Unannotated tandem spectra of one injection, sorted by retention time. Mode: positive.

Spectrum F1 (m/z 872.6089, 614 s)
strong (>30%): 872.6094
medium (5-30%): 104.0757 132.0739 593.2751 869.5623
weak (<5%): 86.0644 178.0858 207.9781 343.1783 516.1556 533.2560 544.3610 592.2642 594.2759 685.6138 686.6208 838.4580 868.6426 869.6459 869.6773 870.5794 870.6908

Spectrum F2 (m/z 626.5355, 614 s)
strong (>30%): 558.4830 623.0292 626.5361
medium (5-30%): 84.9945 99.0115 311.2106 559.4866 560.4904 563.4407 623.4666 624.0350 624.4669 624.5206
weak (<5%): 121.0729 144.0746 297.1936 327.2195 341.1985 367.2146 369.1965 371.2104 541.0067

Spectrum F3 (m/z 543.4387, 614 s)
strong (>30%): 165.0672
medium (5-30%): 137.0668 149.0712 166.0714 175.0872 177.0666 187.0897 189.0691 189.1051 191.0857 203.0865 205.1021 217.1025 219.1210 231.1204 241.1755 259.1525 287.1867 289.1701 543.4344
weak (<5%): 135.0900 541.4155

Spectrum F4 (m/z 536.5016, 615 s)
strong (>30%): 262.2373
medium (5-30%): 250.2367 263.2412 280.2492
weak (<5%): 94.0326 256.2468 281.2532 518.4897

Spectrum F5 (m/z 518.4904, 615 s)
strong (>30%): 262.2369
medium (5-30%): 121.0715 250.2369 263.2411 280.2528 515.3576 515.4042
weak (<5%): 80.0136 94.0345 95.0532 96.0484 105.0386 107.0532 133.0730 135.0886 145.0740 256.2457 264.2445 281.2521 500.4826 516.3592 516.4047

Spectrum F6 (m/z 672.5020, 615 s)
strong (>30%): 352.2510 416.2522 672.5007
medium (5-30%): 218.1320 353.2535 417.2555 418.2508 608.5042 609.5032 613.4760 669.5087 670.5525
weak (<5%): 150.0637 219.1388 354.2617 369.2300 614.4855 669.5784

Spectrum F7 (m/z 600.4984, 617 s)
strong (>30%): 145.0753 159.0922 217.1037 225.1461 253.1785 281.1773 299.1864 343.2150 347.2461 597.4476 598.4550
medium (5-30%): 119.0554 121.0736 147.0898 161.1083 171.0936 173.1089 177.0698 185.1100 197.1101 300.1920 499.3727

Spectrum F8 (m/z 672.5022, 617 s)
strong (>30%): 352.2511 416.2523 672.5022
medium (5-30%): 353.2538 417.2563 608.5013 609.5021 670.5588
weak (<5%): 150.0630 165.0672 218.1333 284.1875 354.2657 369.2315 401.2252 418.2553 610.5036 669.5117 670.5103

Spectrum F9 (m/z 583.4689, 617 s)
strong (>30%): 583.4680
medium (5-30%): 325.2036 327.2165 580.4368 581.4541
weak (<5%): 95.0526 145.0765 282.2654 299.2895 323.1861 324.1861 326.2036 328.2186 329.1975 329.2343 331.2062 558.0149 565.4237 580.6361 581.2729 581.3682 581.6473

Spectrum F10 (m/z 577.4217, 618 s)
strong (>30%): 577.4219
medium (5-30%): 321.1710
weak (<5%): 196.0725 276.2215 322.1743 323.1851 339.1832 340.1884 574.4520 575.4603

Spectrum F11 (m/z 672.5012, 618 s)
strong (>30%): 352.2508 416.2524 608.5013 672.5022
medium (5-30%): 218.1325 353.2545 417.2580 418.2516 609.5048 669.5050 669.5424 669.5833 670.5592
weak (<5%): 136.0458 147.0912 284.1812 354.2615 355.1777 357.1931 415.2303 610.5076 629.3704

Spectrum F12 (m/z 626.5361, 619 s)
strong (>30%): 623.0320 626.5360
medium (5-30%): 84.9949 99.0124 297.1932 311.2091 369.2306 565.4572 623.4627 624.0350 624.4628 624.5126
weak (<5%): 95.0526 109.0702 195.1543 209.1696 312.2162 343.2110 367.2146 370.2644 541.0022 563.4417

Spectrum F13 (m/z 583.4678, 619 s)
strong (>30%): 581.4529 583.4672
medium (5-30%): 325.1995 327.2185 328.2211 580.4400 580.6349 581.6444
weak (<5%): 109.0696 135.0909 189.1038 237.0964 282.2634 283.2722 296.3166 299.2919 324.1928 326.2073 329.1925 329.2219 330.2172 581.2634

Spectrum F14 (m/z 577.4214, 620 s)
strong (>30%): 577.4227
medium (5-30%): 196.0737 321.1709 323.1859 325.2010 575.4212 575.4620
weak (<5%): 107.0540 121.0717 123.0139 138.1024 173.1089 253.1804 276.2185 294.2303 299.1492 322.1733 324.1948 339.1831 341.1917 574.3904 574.4543

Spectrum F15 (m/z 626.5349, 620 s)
strong (>30%): 623.0331 626.5353
medium (5-30%): 84.9950 99.0129 311.2105 367.2173 541.0025 565.4574 623.4662 624.0322 624.4718 624.5146
weak (<5%): 135.0882 177.1391 191.1573 239.2166 297.1910 307.1931 312.2128 343.2154 368.2171 369.2279

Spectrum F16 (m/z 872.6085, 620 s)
strong (>30%): 872.6091
medium (5-30%): 104.0758 132.0740
weak (<5%): 95.0529 105.0781 137.0706 178.0836 207.9751 343.1774 359.2859 533.2540 544.3674 562.3752 593.2783 685.6028 868.6307 868.6685 869.6020 869.6449 869.7156 870.5419 870.6305

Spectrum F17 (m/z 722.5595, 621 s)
strong (>30%): 722.5596
medium (5-30%): 104.0757 132.0746 184.0535 719.5887
weak (<5%): 109.0688 142.0604 147.0917 157.0349 165.0645 313.2645 335.1710 347.2043 399.2782 417.2889 465.2928 472.3549 661.5507 685.4365 719.4834 719.5407 720.5413

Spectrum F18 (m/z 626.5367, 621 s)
strong (>30%): 623.0315 626.5349
medium (5-30%): 84.9945 99.0124 307.1884 311.2119 369.2237 541.0032 565.4567 623.4614 624.0372 624.4716 624.5210
weak (<5%): 95.0542 135.0909 144.0743 161.1089 191.1583 297.1952 367.2176 370.2899 563.4372

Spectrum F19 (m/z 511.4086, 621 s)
strong (>30%): 508.5778 511.4086
medium (5-30%): 254.2313 256.2478 282.2635 283.2458 509.3911 509.5827
weak (<5%): 105.0370 177.0679 223.0743 226.1978 228.2129 253.2494 257.2499 281.2779 299.3041 310.3014 311.2833 509.2475 509.2983 509.3499

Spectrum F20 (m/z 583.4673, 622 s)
strong (>30%): 581.4519 583.4689
medium (5-30%): 325.2013 327.2189 580.4408 580.6407
weak (<5%): 151.0488 175.0881 267.1952 279.2164 282.2650 295.1910 299.1767 299.2935 326.2063 327.1775 328.2198 329.2296 537.4304 581.2817 581.3342 581.6429

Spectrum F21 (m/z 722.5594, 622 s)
strong (>30%): 722.5593
medium (5-30%): 104.0762 132.0745 184.0509 719.5543
weak (<5%): 101.0401 105.0788 111.0499 133.0780 135.0906 149.1057 178.0839 255.1954 331.2512 343.1797 467.3100 585.4470 661.5376 685.4307 701.5109 720.5273 720.5820

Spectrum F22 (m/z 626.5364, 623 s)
strong (>30%): 623.0319 626.5363
medium (5-30%): 84.9939 99.0112 144.0761 307.1921 311.2098 327.2174 367.2173 563.4427 564.4460 623.4696 624.0353 624.4747 624.5190
weak (<5%): 177.0683 195.1533 226.1633 297.1935 369.2300 541.0089 565.4639

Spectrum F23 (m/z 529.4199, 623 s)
strong (>30%): 529.4203
weak (<5%): 107.0592 133.0723 193.0610 195.1129 209.0585 251.0733 255.1036 271.1500 283.1034 283.2487 300.1874 302.2280 345.1945 402.3043 416.3162 417.3179 526.3087 526.5850 527.2863 527.4020 527.4695

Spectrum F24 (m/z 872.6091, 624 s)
strong (>30%): 872.6087
medium (5-30%): 104.0761 132.0736
weak (<5%): 105.0793 123.0172 178.0850 184.0486 207.9786 343.1709 498.1460 535.2324 544.3549 592.2516 593.2728 594.2703 595.2548 685.6041 838.4651 868.6636 869.6353 870.5742 870.6339

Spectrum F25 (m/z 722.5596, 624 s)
strong (>30%): 722.5601
medium (5-30%): 104.0759 132.0746
weak (<5%): 105.0787 107.0536 133.0778 165.0693 178.0834 184.0504 279.1387 317.1590 343.1802 347.2163 354.3234 419.2449 661.5425 665.4916 685.4446 719.5279 719.5717 720.5488 720.6143

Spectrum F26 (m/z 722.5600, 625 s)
strong (>30%): 722.5601
medium (5-30%): 104.0756 132.0735
weak (<5%): 97.0667 105.0790 107.0558 123.0873 147.0930 178.0836 184.0510 221.0963 343.1808 347.2130 355.1760 469.3112 498.3515 585.4515 685.4327 719.4872 719.5628 720.5135 720.5791

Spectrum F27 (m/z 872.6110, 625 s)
strong (>30%): 872.6093
medium (5-30%): 104.0756 132.0750
weak (<5%): 105.0790 178.0832 207.9786 343.1771 371.1747 387.1636 533.2446 534.2520 544.3591 591.2486 592.2618 593.2729 594.2722 686.6183 869.5598 869.6090 869.6909 870.6577 870.7098

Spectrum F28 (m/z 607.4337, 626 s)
strong (>30%): 607.4319
medium (5-30%): 351.1820 352.1887 605.4501
weak (<5%): 121.0731 125.0673 133.0730 145.0740 147.0896 163.0519 187.1245 225.1435 282.2656 296.3209 323.1859 337.1634 341.2006 353.1949 355.1777 355.2175 604.4945 605.5092

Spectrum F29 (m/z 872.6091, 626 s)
strong (>30%): 872.6077
medium (5-30%): 104.0760 132.0750
weak (<5%): 86.0622 105.0785 178.0858 207.9775 343.1766 533.2534 544.3522 545.3647 592.2715 593.2760 594.2706 685.6169 686.6112 868.6821 869.5712 869.6672 869.7067 870.5998 870.6446

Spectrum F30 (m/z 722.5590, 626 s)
strong (>30%): 722.5595
medium (5-30%): 104.0757 132.0734
weak (<5%): 86.0621 105.0787 133.0775 159.0937 178.0869 184.0496 347.2168 349.2729 399.2797 466.3064 469.3102 470.3124 472.3618 551.3214 608.4045 685.4377 686.4404 719.5561 720.5710

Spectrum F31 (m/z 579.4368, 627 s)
strong (>30%): 579.4369
medium (5-30%): 323.1840 325.2023 577.4201
weak (<5%): 95.0519 97.0702 119.0578 121.0712 147.0900 159.0897 171.0951 175.1243 239.2183 262.2393 276.2143 313.2623 321.1713 324.1878 324.2276 327.2180 576.4152 576.4675

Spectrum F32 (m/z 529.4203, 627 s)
strong (>30%): 529.4188
medium (5-30%): 276.2538
weak (<5%): 81.0329 133.0739 135.0885 147.0904 161.1072 256.2509 269.1982 271.2244 275.1915 277.2609 283.2442 363.1681 377.2899 403.3153 429.3189 430.3353 490.4477 511.4030 527.4066 527.4572

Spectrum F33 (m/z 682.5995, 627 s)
strong (>30%): 682.5982
medium (5-30%): 84.9942 367.2775 680.5880
weak (<5%): 95.0546 125.0692 135.0894 144.0764 149.1044 159.0941 239.2257 265.2374 283.1732 285.1064 327.2166 339.2422 340.2422 367.2072 368.2744 679.5067 679.5740 680.4392

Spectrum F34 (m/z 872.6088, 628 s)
strong (>30%): 872.6082
medium (5-30%): 104.0759 132.0750
weak (<5%): 86.0623 105.0804 178.0835 343.1771 533.2562 544.3575 545.3592 566.2120 592.2668 593.2782 594.2811 685.6222 686.6204 806.6118 807.6237 869.5676 869.6494 870.5760 870.6542

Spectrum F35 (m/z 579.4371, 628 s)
strong (>30%): 577.4205 579.4358
medium (5-30%): 323.1877 325.2019 576.4077
weak (<5%): 95.0527 109.0703 137.1071 147.0927 205.1392 262.2354 321.1711 327.2188 339.1809

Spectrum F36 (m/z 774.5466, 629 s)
strong (>30%): 731.5000 772.5737 774.5471
medium (5-30%): 104.0760 120.9370 132.0748 145.9724 163.9845 184.0505 307.2861 463.2208 633.5236 634.5266 732.5061 771.5598 771.6211
weak (<5%): 185.0552 371.2473 423.3554 525.3383 611.5411 612.5388

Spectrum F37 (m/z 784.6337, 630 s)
strong (>30%): 276.2542 586.5549
medium (5-30%): 259.2260 260.2292 277.2574 294.2653 328.3085 394.3593 424.3713 587.5585 588.5682 604.5640 605.5691 766.6224 767.6248
weak (<5%): 329.3128 366.3300 406.3644 425.3755 574.5510 589.5756 784.6364

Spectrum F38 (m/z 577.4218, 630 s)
strong (>30%): 577.4211
medium (5-30%): 321.1703 339.1820
weak (<5%): 81.0349 95.0538 119.0556 135.0526 137.1053 145.0756 163.0511 164.0551 189.0704 203.0862 243.1210 276.2159 322.1739 323.1862 325.2022 340.1872 574.4490 575.4077 575.4659

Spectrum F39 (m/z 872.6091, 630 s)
strong (>30%): 872.6091
medium (5-30%): 104.0755 132.0740 806.6183 807.6212
weak (<5%): 178.0852 207.9785 533.2540 544.3570 545.3634 592.2729 593.2758 594.2771 685.6069 686.6399 808.6245 828.6079 869.5594 869.6494 870.5705 870.6299 870.6687

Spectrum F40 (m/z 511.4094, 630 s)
strong (>30%): 508.5796 511.4093
medium (5-30%): 248.1527 256.2489 283.2487 356.3833 509.5807
weak (<5%): 85.0672 136.0115 149.1084 151.1270 199.1335 237.0972 238.1644 240.1439 253.0903 254.2298 257.2561 311.2826 357.3815 509.2186 509.3756

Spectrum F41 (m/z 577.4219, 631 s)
strong (>30%): 577.4213
medium (5-30%): 321.1708 339.1829
weak (<5%): 81.0356 95.0535 107.0565 133.0745 137.1061 143.0580 149.0344 163.0512 173.0717 175.0527 203.0893 276.2162 322.1717 323.1846 325.2019 340.1848 574.4525 575.4118 575.4689

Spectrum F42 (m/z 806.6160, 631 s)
strong (>30%): 806.6161
medium (5-30%): 803.6240
weak (<5%): 104.0771 184.0528 196.0525 339.1879 376.3145 383.3595 496.3170 499.3298 738.5754 739.5690 802.6276 804.5778 804.6315 804.6992

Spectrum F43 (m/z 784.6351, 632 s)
strong (>30%): 276.2537 586.5562
medium (5-30%): 184.0513 247.2275 259.2271 260.2305 277.2559 294.2657 328.3087 329.3138 366.3230 394.3567 406.3618 424.3717 587.5634 588.5649 604.5634 766.6240 767.6234 781.5911 782.5909 784.6327

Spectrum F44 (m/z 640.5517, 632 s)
strong (>30%): 638.5350 640.5517
medium (5-30%): 84.9942 177.1415 295.1758 297.1919 637.4838
weak (<5%): 95.0537 97.0688 109.0705 123.0878 144.0753 165.1398 193.1383 195.1546 267.2543 296.1846 298.2004 323.2094 356.2693 385.2280 637.6371

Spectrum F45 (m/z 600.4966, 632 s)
strong (>30%): 179.1210 343.2148 359.2851 377.2972 597.4490 598.4659
medium (5-30%): 147.0905 159.0903 175.1222 180.1236 185.1118 299.1868 341.1994 344.2180 345.2221 349.2646 429.3330 531.4325 539.4428 553.4125 597.5562 597.5961

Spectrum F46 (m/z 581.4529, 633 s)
strong (>30%): 579.4370 581.4532
medium (5-30%): 323.1861 325.2031 578.4250
weak (<5%): 276.2202 322.2438 323.2510 326.2042 327.2130 534.5300 578.5128 579.3466

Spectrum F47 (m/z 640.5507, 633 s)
strong (>30%): 638.5375 640.5515
medium (5-30%): 84.9951 195.1518 295.1753 297.1934
weak (<5%): 97.0676 112.0478 123.0885 144.0737 151.1237 165.1425 175.1264 177.1409 193.1376 264.2539 285.2650 296.1790 323.2094 324.2079 385.2244 637.4887

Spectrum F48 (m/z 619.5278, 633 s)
strong (>30%): 363.2776 540.0032 619.5281
medium (5-30%): 331.9436 351.9534 364.2767 393.9642 413.9651 415.9684 455.9818 475.9897 477.9857 557.4600 558.0143 560.5042 616.4823 616.5809 617.4765
weak (<5%): 287.9378 353.9477 416.9491 541.0110

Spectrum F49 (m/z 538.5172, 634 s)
strong (>30%): 264.2533
medium (5-30%): 252.2521 265.2573 282.2651
weak (<5%): 253.2569 266.2590 283.2680 520.5073 536.6103

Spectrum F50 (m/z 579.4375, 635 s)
strong (>30%): 579.4371
medium (5-30%): 323.1868 577.4258
weak (<5%): 95.0546 107.0553 109.0323 119.0556 121.0683 147.0881 163.0519 196.0742 249.1681 264.2515 276.2173 279.2138 322.2444 324.1896 324.3576 325.2025 327.2161 576.4303 576.4905

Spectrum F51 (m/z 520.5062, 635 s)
strong (>30%): 264.2530
medium (5-30%): 252.2530 265.2581 282.2635
weak (<5%): 283.2672

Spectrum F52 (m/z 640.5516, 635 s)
strong (>30%): 638.5367 640.5527
medium (5-30%): 84.9940 193.1378 295.1779 297.1930
weak (<5%): 99.0121 111.0867 112.0450 123.0889 144.0761 151.1243 175.1257 177.1414 195.1542 267.2531 285.2664 296.1805 298.1956 325.2101 385.2242 637.4818

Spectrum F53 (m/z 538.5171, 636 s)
strong (>30%): 264.2533
medium (5-30%): 252.2522 265.2568 282.2654
weak (<5%): 253.2552 256.2462 283.2680 536.6096

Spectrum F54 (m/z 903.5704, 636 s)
strong (>30%): 538.2546 625.2664 626.2697 903.5699
medium (5-30%): 503.2407 521.2520 537.2467 539.2606 565.2427 566.2476 581.2745 606.2481 607.2549 608.2587 624.2582 627.2744 885.5584 886.5629 887.5670
weak (<5%): 504.2445 582.2799 623.2839

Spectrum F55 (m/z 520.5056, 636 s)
strong (>30%): 264.2531
medium (5-30%): 252.2527 265.2598 282.2652 517.3663 518.3732 520.5010
weak (<5%): 97.0701 107.0556 109.0695 133.0713 135.0864 148.0932 253.2576 262.2386 280.2408 283.2705 295.1338 500.4794 502.4943 503.4987 518.4534

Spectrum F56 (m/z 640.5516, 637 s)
strong (>30%): 638.5364 640.5507
medium (5-30%): 84.9938 144.0772 177.1409 193.1377 195.1546 295.1779 297.1925 298.1963
weak (<5%): 95.0529 97.0688 99.0122 109.0723 151.1224 229.1785 285.2668 323.2057 383.2078 385.2265 581.4568 637.6364

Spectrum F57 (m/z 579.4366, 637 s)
strong (>30%): 196.0732 577.4267 579.4376
medium (5-30%): 147.0907 276.2171 294.2309 322.2432 323.1839 325.2004 326.2043 327.2156 576.4352 576.4994
weak (<5%): 107.0558 159.0907 163.0865 181.0643 197.0741 281.2373 282.2694 296.2437 324.1844

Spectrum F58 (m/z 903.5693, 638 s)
strong (>30%): 538.2548 565.2431 625.2659 626.2687 903.5698
medium (5-30%): 503.2406 521.2507 537.2479 539.2579 566.2466 581.2764 606.2479 607.2545 608.2563 624.2587 627.2709 885.5588 886.5639 887.5626
weak (<5%): 522.2508 582.2787 623.2886

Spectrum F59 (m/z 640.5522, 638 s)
strong (>30%): 638.5353 640.5519
medium (5-30%): 84.9939 144.0764 177.1421 195.1542 295.1775 297.1914
weak (<5%): 85.0678 95.0527 109.0703 112.0446 149.1062 165.1391 193.1403 296.1806 298.1945 303.2754 385.2219 581.4543 583.4645 637.4836

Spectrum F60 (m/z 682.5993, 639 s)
strong (>30%): 399.2416 424.2799 616.5290 680.5266 682.5990
medium (5-30%): 84.9943 339.2401 360.2764 367.2746 383.2505 400.2426 425.2826 617.5286 679.5283
weak (<5%): 112.0486 239.2210 327.2174 362.2926 367.2198 427.2453 445.2454 545.4934

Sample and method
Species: Sarcophyton glaucum
Mass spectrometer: maXis
Preparation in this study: Dried coral extracted with dichloromethane-methanol (1:1); internal standard added; reverse-phase C18 LC, ESI positive, maXis QTOF.
Latitude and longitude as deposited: 7.27 N, 134.53 E
Genotype: clade D
Material: soft coral tissue, dried
Method: C18 reverse phase, ESI positive, maXis
Extract: dichloromethane-methanol (1:1)
Data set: Sarcophyton coral samples from Palau
MassIVE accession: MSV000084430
